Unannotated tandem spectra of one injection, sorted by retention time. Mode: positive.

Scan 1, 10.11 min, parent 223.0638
Top: 223.0633. High: 66.9536; 116.8566; 169.1464.

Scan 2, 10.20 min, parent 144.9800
Top: 121.9662. Mid: 62.9295; 103.9556. Low: 144.9821.

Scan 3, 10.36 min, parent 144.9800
Top: 121.9662. Mid: 62.9295; 103.9556. Low: 144.9821.

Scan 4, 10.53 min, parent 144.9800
Top: 121.9661. Mid: 62.9295; 103.9556. Low: 144.9822.

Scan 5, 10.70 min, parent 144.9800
Top: 121.9662. Mid: 62.9295; 103.9556. Low: 144.9822.

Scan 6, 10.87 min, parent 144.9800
Top: 121.9661. Mid: 62.9295; 103.9556. Low: 144.9821.

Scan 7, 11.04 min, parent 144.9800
Top: 121.9662. Mid: 62.9295; 103.9556. Low: 144.9822.

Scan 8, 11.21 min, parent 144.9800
Top: 121.9661. Mid: 62.9295; 103.9556. Low: 144.9821.

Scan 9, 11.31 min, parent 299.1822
Top: 299.1836. Mid: 51.0491; 87.9621; 93.9712; 213.7837; 247.9803; 272.2332.

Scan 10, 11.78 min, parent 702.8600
Top: 158.9641; 226.9516. High: 90.9766. Mid: 362.9258. Low: 294.9389.

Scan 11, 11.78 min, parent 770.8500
Top: 226.9516. High: 90.9766; 158.9642. Mid: 362.9270. Low: 294.9395; 430.9110.

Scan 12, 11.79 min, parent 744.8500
Top: 200.9522. High: 64.9778. Mid: 90.9768; 226.9519; 336.9271. Low: 158.9643; 404.9133.

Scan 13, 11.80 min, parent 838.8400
Top: 226.9517. High: 90.9767; 158.9641. Mid: 362.9276; 430.9152. Low: 294.9392.

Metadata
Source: Rattus
MS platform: Q Exactive
Preparation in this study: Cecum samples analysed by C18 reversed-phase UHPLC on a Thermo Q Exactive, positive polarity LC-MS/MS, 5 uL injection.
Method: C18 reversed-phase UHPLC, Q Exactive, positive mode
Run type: standard
Material: standard mix
Project: SEED - Rat Cecum
Keywords: SEED, CMI, rat, cecum
